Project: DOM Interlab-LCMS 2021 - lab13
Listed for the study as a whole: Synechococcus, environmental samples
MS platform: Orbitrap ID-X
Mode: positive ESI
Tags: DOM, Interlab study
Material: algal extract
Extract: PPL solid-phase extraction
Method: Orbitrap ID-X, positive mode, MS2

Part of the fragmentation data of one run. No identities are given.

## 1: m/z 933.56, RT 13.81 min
146.84;7
146.85;8
173.55;12
225.11;7
245.47;8
301.56;8
311.57;45
312.57;23
313.58;100
337.61;76
338.61;22
346.33;8
487.18;7
574.06;12
575.06;23
576.07;73
594.10;10
828.37;9

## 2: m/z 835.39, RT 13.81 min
109.21;8
173.29;11
173.54;37
189.30;9
227.35;23
237.34;27
245.38;22
311.57;12
313.58;100
314.59;35
475.81;29
476.81;26
483.85;29
484.85;17
588.05;11
606.07;10
638.11;10
656.15;10

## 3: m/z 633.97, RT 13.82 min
79.58;3
81.15;5
87.72;4
97.20;4
137.97;3
141.19;3
173.54;23
173.55;7
270.52;3
279.77;4
292.94;4
307.34;4
313.58;11
327.21;4
389.72;3
497.80;7
633.97;44
634.08;100

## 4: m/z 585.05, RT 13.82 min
87.13;3
89.15;82
90.15;3
130.22;7
133.22;79
134.22;4
177.29;26
221.36;4
283.46;6
327.53;5
371.60;100
372.60;18
568.01;5
585.05;32

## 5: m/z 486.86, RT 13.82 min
71.16;8
83.17;11
95.18;15
111.19;23
128.23;20
138.23;12
139.21;56
156.26;75
157.24;11
173.54;33
174.29;35
213.32;11
230.37;19
313.58;41
314.59;22
319.54;9
468.83;100
469.84;49

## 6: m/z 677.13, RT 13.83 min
93.16;4
95.18;5
109.21;5
121.22;8
139.25;5
173.54;5
241.38;42
266.55;5
284.58;6
313.58;39
314.59;8
479.85;100
480.85;39
482.94;29
483.94;7
500.96;21
501.97;7
677.12;10

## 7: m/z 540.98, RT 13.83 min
89.15;71
130.22;7
133.22;74
134.22;6
177.29;20
221.36;3
239.39;5
283.46;5
327.53;100
328.53;21
523.94;5
524.94;3
540.98;17

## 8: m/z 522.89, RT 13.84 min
173.55;5
210.32;61
211.32;6
266.40;5
313.58;5
522.90;100
523.12;4

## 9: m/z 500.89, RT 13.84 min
83.17;10
95.18;8
97.20;10
107.19;12
125.22;16
135.21;9
142.26;10
152.26;12
153.24;12
170.29;100
171.29;8
189.30;9
244.40;18
245.38;11
313.58;96
314.59;16
482.86;66
483.87;28

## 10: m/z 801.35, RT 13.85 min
95.18;7
173.54;19
245.43;12
255.43;6
273.46;59
274.46;14
313.58;67
314.59;17
325.56;12
347.57;24
348.57;7
353.62;6
545.76;6
586.03;100
587.04;68
604.06;36
605.07;31
660.02;23

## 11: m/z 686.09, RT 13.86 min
85.11;1
211.30;1
313.58;2
429.60;6
430.60;1
497.80;17
498.81;6
523.88;1
685.96;1
686.09;100
686.23;1

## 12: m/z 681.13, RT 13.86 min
83.17;5
111.19;4
139.21;4
157.24;5
189.30;7
213.32;5
245.38;38
246.39;5
313.58;100
314.59;23
483.85;50
484.85;19

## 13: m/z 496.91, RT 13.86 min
89.15;62
133.22;51
177.29;16
195.32;4
239.39;4
283.46;100
284.46;14
479.87;7
480.87;3
496.91;7

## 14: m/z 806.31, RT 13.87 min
89.59;2
89.70;1
89.70;2
173.54;10
311.57;2
313.58;9
314.59;2
331.52;4
467.84;1
497.80;12
498.81;5
509.78;4
510.78;2
537.84;3
549.81;6
550.82;2
591.07;3
806.31;100

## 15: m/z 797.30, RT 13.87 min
107.19;4
145.19;5
173.54;20
173.55;5
199.33;60
200.33;9
239.47;5
311.57;3
313.58;100
314.57;4
314.59;22
322.52;5
437.80;73
438.80;33
497.80;12
571.61;3
766.19;4
797.31;25

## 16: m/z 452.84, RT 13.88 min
89.15;65
90.15;12
130.22;7
133.22;50
134.22;18
151.25;6
173.54;6
177.29;8
178.29;5
195.32;4
239.39;100
240.39;65
241.39;8
436.81;8

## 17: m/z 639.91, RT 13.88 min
95.18;3
173.54;17
283.54;10
466.69;10
467.70;3
480.73;4
481.73;9
504.75;10
522.78;5
548.78;4
565.81;10
566.81;100
567.81;21
580.84;5
581.85;22
582.85;3
608.86;17
609.87;3

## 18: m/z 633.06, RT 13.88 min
79.13;8
81.15;5
95.18;7
97.20;9
107.19;9
125.22;7
146.84;5
173.54;5
199.33;85
200.33;12
237.46;6
283.54;6
311.57;100
312.57;13
313.58;5
435.78;77
436.78;28
453.81;6

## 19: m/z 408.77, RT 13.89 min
89.15;58
90.15;12
107.18;6
130.22;6
133.22;38
134.22;12
151.25;8
173.54;9
177.29;7
178.29;3
195.32;100
196.32;55
197.32;5
392.74;6

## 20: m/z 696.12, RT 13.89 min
95.18;2
109.21;1
173.54;5
173.55;1
221.33;2
311.60;1
313.58;5
314.59;4
315.59;1
316.60;1
355.42;1
439.63;7
440.63;2
497.80;17
498.81;5
498.87;1
660.11;1
696.12;100

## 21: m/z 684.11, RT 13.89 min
91.13;1
97.12;1
173.54;2
209.32;2
313.58;2
355.42;1
359.38;2
427.62;6
428.62;1
429.51;2
497.80;17
498.81;5
521.90;1
522.90;1
684.11;100

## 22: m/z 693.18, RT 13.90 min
81.15;5
95.18;3
147.26;5
165.29;8
239.40;14
313.58;100
314.59;25
477.87;9
478.87;4

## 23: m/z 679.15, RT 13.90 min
83.17;4
111.19;3
123.24;5
157.24;4
189.30;7
243.40;15
244.40;8
245.38;27
313.58;100
314.59;21
481.87;5
482.87;19
483.85;41
495.76;4
664.11;5

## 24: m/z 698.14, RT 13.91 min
85.11;1
95.18;1
97.13;1
109.17;1
173.54;2
173.55;5
243.33;1
313.59;3
335.57;4
353.60;2
441.61;1
441.65;8
442.65;2
497.81;19
498.81;7
522.97;1
662.12;1
698.15;100

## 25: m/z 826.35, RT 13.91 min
91.82;2
91.93;4
91.93;4
173.53;2
173.54;16
173.55;3
313.58;8
351.53;12
351.56;11
352.53;5
352.57;3
466.44;2
471.35;2
497.80;27
498.81;10
569.86;9
570.82;3
826.35;100

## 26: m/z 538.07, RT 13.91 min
173.54;6
173.55;3
281.57;34
282.56;100
283.56;22
299.60;37
300.61;9
537.91;4
538.07;29

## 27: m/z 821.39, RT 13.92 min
109.21;6
173.54;25
227.35;8
229.37;18
275.47;11
293.50;10
313.58;100
314.59;26
349.58;5
467.84;31
468.84;19
523.92;10
606.08;18
607.08;16
624.07;8
624.11;9
625.07;11
625.12;5

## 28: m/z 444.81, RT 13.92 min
81.15;11
83.17;9
85.19;9
95.18;11
97.20;12
109.21;12
111.23;8
113.21;10
123.24;9
217.41;15
253.47;14
271.50;100
272.50;14
395.71;37
396.71;8
426.76;10
427.77;22
444.78;28

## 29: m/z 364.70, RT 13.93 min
69.14;7
71.16;35
85.19;26
87.17;5
89.15;68
103.18;8
130.22;7
133.22;12
151.25;100
152.25;5
173.55;3
271.53;13
347.66;10

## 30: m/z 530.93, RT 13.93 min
81.15;17
121.22;13
125.22;15
141.27;17
153.24;14
167.27;15
170.29;41
173.54;31
183.32;30
203.33;13
277.49;17
279.51;82
280.51;21
311.57;100
312.57;32
313.58;24
482.86;63
530.87;11

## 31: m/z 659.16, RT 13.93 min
81.15;6
89.15;97
95.18;8
97.20;7
133.22;100
146.85;6
173.54;8
177.29;27
221.36;9
311.57;17
313.58;12
459.74;79
460.74;20
465.82;8
505.89;12
588.05;9
606.08;7
659.16;46

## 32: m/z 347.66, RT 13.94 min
69.14;12
71.16;100
72.16;4
83.17;4
85.19;65
87.17;9
89.15;37
97.20;7
99.22;6
103.18;20
111.23;4
128.23;5
133.22;4
151.25;27
173.54;16
271.53;6

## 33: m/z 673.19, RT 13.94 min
81.15;6
85.19;6
87.13;6
89.15;100
131.20;5
133.22;93
173.54;31
177.29;31
221.36;6
313.59;6
329.63;6
371.59;5
459.74;64
460.74;13
656.15;21
657.16;9
673.13;5
673.19;57

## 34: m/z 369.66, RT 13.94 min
86.15;4
102.19;3
120.37;1
129.91;1
146.85;2
146.86;1
153.45;1
173.54;3
189.34;1
224.13;1
256.52;3
308.60;2
324.65;3
347.65;1
369.66;100
369.70;2
369.75;4
369.80;14

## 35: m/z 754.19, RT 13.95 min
95.18;4
127.93;3
139.54;4
173.54;45
189.87;3
218.27;4
220.92;4
232.09;4
261.48;5
313.58;11
441.24;4
497.69;8
497.80;16
498.81;5
537.62;5
634.15;4
696.77;5
754.19;100

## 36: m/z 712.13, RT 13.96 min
95.18;9
110.73;3
114.06;4
123.96;4
152.82;4
173.54;54
313.59;6
455.64;4
458.21;4
497.81;13
532.93;9
551.96;5
667.56;4
712.14;100
712.25;9

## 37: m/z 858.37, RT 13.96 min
146.85;10
173.54;11
184.13;8
214.41;8
313.58;44
314.59;16
497.80;31
498.81;12
606.75;8
660.92;8
662.12;9
670.09;9
716.14;14
717.14;19
822.32;12
823.33;17
824.46;8
858.38;100

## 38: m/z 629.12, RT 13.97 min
85.19;7
87.13;8
89.15;100
130.22;5
133.22;91
134.22;6
173.54;7
177.29;28
221.36;8
265.46;7
285.56;5
329.63;5
415.67;75
416.67;10
612.08;31
613.08;13
629.00;5
629.12;64

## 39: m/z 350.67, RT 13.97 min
71.16;7
75.47;5
89.15;82
97.09;4
101.16;5
103.44;4
104.76;4
106.63;5
108.09;5
113.53;5
133.22;14
151.25;100
173.54;8
173.55;16
276.66;5
333.63;5

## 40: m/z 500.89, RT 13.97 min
83.17;4
97.20;7
107.19;11
124.24;5
125.22;13
135.21;10
142.26;9
152.26;6
153.24;11
170.29;100
171.29;11
189.30;5
227.35;7
244.40;13
313.58;23
314.59;6
482.86;62
483.87;29

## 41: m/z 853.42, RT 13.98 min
109.21;14
128.27;8
142.30;27
155.26;12
173.29;20
229.37;9
313.58;100
314.59;36
379.59;32
399.63;11
417.66;17
468.84;10
497.80;28
513.89;13
628.16;16
656.13;36
657.14;41
853.38;22

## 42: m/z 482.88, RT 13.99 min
89.15;59
97.20;4
107.19;6
125.22;6
130.22;6
133.22;45
135.21;4
153.24;4
170.29;37
171.29;4
173.54;9
177.29;14
195.32;4
239.39;5
283.46;100
284.46;14
465.84;6
482.86;19

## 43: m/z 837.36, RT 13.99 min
95.18;15
109.21;11
121.22;11
173.54;66
173.55;16
311.57;77
312.57;24
313.58;100
314.59;13
367.61;13
403.67;15
497.80;14
587.04;13
606.08;21
624.05;14
641.12;16
642.08;62
642.14;31

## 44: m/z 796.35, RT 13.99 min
88.48;2
88.48;2
88.59;2
88.60;2
146.56;1
173.54;6
190.22;1
313.58;6
314.59;1
321.56;2
341.01;1
497.80;17
498.81;7
539.86;7
540.86;3
553.47;1
796.28;3
796.35;100

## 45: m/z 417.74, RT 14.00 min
101.16;11
111.15;20
111.16;5
129.18;29
137.18;15
147.21;19
173.54;37
183.28;19
197.88;4
201.31;76
234.32;5
255.41;5
287.33;4
311.46;6
329.49;9
401.61;50
417.74;100
417.76;7

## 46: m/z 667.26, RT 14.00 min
81.15;7
83.17;5
95.18;5
146.85;8
146.86;4
173.54;8
188.10;4
283.54;100
284.55;19
288.90;5
309.59;89
310.59;13
311.60;8
320.29;4
328.84;5
337.59;6
376.97;4
667.26;94

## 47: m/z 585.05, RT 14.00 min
85.19;8
89.15;100
130.22;13
133.22;84
134.22;7
173.54;9
173.55;11
177.29;27
225.34;12
281.42;7
311.57;18
371.60;89
372.60;15
517.87;20
549.92;8
568.01;29
569.01;16
585.05;43

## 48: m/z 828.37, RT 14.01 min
92.04;2
92.15;2
92.15;3
173.53;3
173.54;13
173.55;3
272.47;4
287.76;2
313.58;9
353.58;6
364.61;5
497.80;15
498.81;7
571.88;7
572.82;2
572.88;4
603.08;37
828.37;100

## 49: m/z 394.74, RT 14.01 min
86.18;7
89.15;50
107.18;5
116.22;9
130.22;5
133.22;29
151.25;4
173.54;9
177.29;5
195.32;100
196.32;7
196.40;10
377.70;6

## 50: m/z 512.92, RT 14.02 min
71.16;4
89.15;75
90.15;3
95.18;5
133.22;72
134.22;5
137.23;3
173.54;17
177.29;18
239.39;5
283.46;12
327.53;100
328.53;21
495.88;11
512.92;16

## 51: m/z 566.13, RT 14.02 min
173.54;3
281.57;35
282.56;100
283.56;19
299.60;34
300.61;7
309.63;31
310.62;99
311.62;21
327.66;32
328.67;9
565.93;22
566.04;4
566.13;76

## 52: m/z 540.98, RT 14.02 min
71.16;9
85.19;7
89.15;100
90.15;5
130.22;9
133.22;95
134.22;6
173.55;13
177.29;31
221.36;5
239.39;7
285.56;6
327.53;95
328.53;21
329.63;5
523.94;34
524.94;20
540.98;27

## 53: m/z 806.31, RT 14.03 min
89.70;3
173.54;12
173.55;3
313.58;18
314.59;5
331.52;6
467.84;3
483.85;3
495.79;2
497.80;13
498.81;5
549.81;3
550.82;2
569.90;3
640.04;3
722.16;5
723.17;3
806.31;100

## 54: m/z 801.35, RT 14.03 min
161.26;8
173.54;15
173.55;41
273.46;55
274.46;14
291.48;10
311.57;19
313.58;100
314.59;19
347.57;20
519.92;8
520.92;10
586.03;78
587.04;67
604.06;41
605.07;28
777.53;7
799.08;7

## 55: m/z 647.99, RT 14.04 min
85.19;6
109.21;9
117.05;6
152.40;5
163.46;5
173.54;39
173.55;28
269.07;6
278.41;6
313.58;10
497.01;6
497.80;17
498.81;8
546.66;6
614.03;8
618.56;6
648.00;100
648.13;24

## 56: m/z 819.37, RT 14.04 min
95.18;11
146.84;9
146.85;10
146.86;11
173.54;20
176.66;9
260.86;9
313.58;100
314.59;34
485.39;10
536.80;11
546.21;10
604.06;26
605.06;16
622.09;24
623.09;21
639.13;9
819.31;19

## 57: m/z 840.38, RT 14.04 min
173.55;58
279.92;6
313.58;26
314.59;7
365.59;10
431.90;6
490.88;6
497.80;24
498.81;6
510.32;5
606.96;5
640.64;5
643.14;7
644.09;9
671.09;7
797.32;6
805.29;10
840.38;100

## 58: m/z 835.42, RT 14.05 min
95.18;12
109.21;12
173.54;49
173.55;32
232.96;11
275.47;13
311.57;22
313.58;100
314.59;51
361.56;16
467.84;13
497.80;18
588.05;29
589.05;24
607.08;15
638.10;19
712.13;12
713.14;11

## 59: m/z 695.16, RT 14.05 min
81.15;4
83.17;4
95.18;5
97.20;7
109.21;5
125.22;17
143.25;9
173.54;7
189.30;5
203.33;17
227.35;5
259.41;55
260.42;6
313.58;100
314.59;27
497.80;8
497.88;55
498.88;27

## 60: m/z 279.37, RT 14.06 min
151.21;1
173.53;1
173.54;5
173.55;3
201.25;13
219.27;36
279.37;100
279.49;2
279.51;1

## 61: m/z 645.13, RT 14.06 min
81.15;6
87.13;7
89.15;100
95.14;6
95.18;8
99.08;21
109.21;8
133.22;83
146.84;7
146.85;6
173.54;7
177.29;24
311.57;9
313.58;18
314.59;9
459.74;74
460.74;18
645.13;47

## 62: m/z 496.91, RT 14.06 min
71.16;8
85.19;6
87.13;3
89.15;91
90.15;3
130.22;8
133.22;68
134.22;4
173.54;7
177.29;20
195.32;6
239.39;6
283.46;100
284.46;15
285.56;4
479.87;36
480.87;14
496.91;10

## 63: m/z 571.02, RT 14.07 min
87.13;5
89.15;86
90.15;3
130.22;3
133.22;72
134.22;5
173.55;6
177.29;21
221.36;4
283.46;5
327.52;5
371.60;100
372.60;25
553.98;6
571.02;27

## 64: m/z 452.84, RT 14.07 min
71.16;12
85.19;9
89.15;82
130.22;9
133.22;65
151.25;5
177.29;13
195.32;5
239.39;100
240.39;9
285.56;5
435.80;69
436.80;16

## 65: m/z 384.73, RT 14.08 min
69.14;12
71.16;6
81.15;7
83.17;13
95.18;9
97.20;14
100.17;5
109.21;6
111.23;5
114.20;5
121.22;6
128.23;5
135.25;7
303.61;12
321.63;21
322.64;5
338.68;100
339.68;25

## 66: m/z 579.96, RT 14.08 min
109.21;4
146.84;5
173.55;5
181.30;5
267.39;42
268.39;6
282.56;15
295.60;16
296.59;14
310.62;19
313.58;5
313.63;7
323.47;9
323.66;24
324.65;14
341.69;7
579.96;100
580.16;19

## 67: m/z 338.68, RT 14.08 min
69.14;30
71.16;19
81.15;16
83.17;32
95.18;20
97.20;26
100.17;11
109.21;16
111.19;9
111.23;13
114.20;14
121.22;15
135.25;13
149.28;12
303.61;23
321.63;28
338.68;100

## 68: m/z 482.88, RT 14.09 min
89.15;100
90.15;15
97.20;10
101.16;9
109.21;8
125.22;8
133.22;64
134.22;18
173.55;14
177.29;15
178.29;9
189.30;8
195.32;8
283.46;83
284.46;63
285.46;11
466.85;10
467.82;9

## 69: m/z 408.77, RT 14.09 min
71.16;15
85.19;11
89.15;84
107.18;7
130.22;9
133.22;46
151.25;7
173.55;3
177.29;12
195.32;100
196.32;6
285.56;4
391.73;61
392.73;16

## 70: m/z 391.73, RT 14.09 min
71.16;20
85.19;13
87.13;6
89.15;100
97.20;5
107.18;9
108.54;4
130.22;5
133.22;31
149.17;12
151.25;9
173.54;7
173.55;20
177.29;11
195.32;46
343.20;4
381.10;3
391.73;15

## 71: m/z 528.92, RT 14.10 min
89.15;7
95.18;4
109.21;6
123.20;5
125.18;7
133.22;7
137.23;4
165.25;23
183.28;100
184.29;13
209.36;5
327.53;5
329.53;3

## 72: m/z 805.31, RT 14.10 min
89.59;18
173.54;100
253.39;20
311.57;29
313.58;82
341.64;49
342.65;32
417.40;15
497.80;99
549.81;19
569.90;15
576.00;45
577.01;37
590.07;55
591.95;15
608.06;17
609.06;19
696.13;38

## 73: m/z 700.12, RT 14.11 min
85.11;1
97.13;1
173.54;2
225.33;2
313.59;2
443.63;7
444.64;2
497.81;18
498.81;6
537.91;1
699.99;1
700.02;2
700.06;2
700.13;100

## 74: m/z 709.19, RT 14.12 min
95.18;3
97.20;4
125.22;8
171.27;4
173.54;4
173.55;6
189.30;6
203.33;12
227.35;14
259.41;75
260.42;9
313.59;100
314.59;23
483.85;7
497.88;65
498.88;29
515.91;3
709.20;33
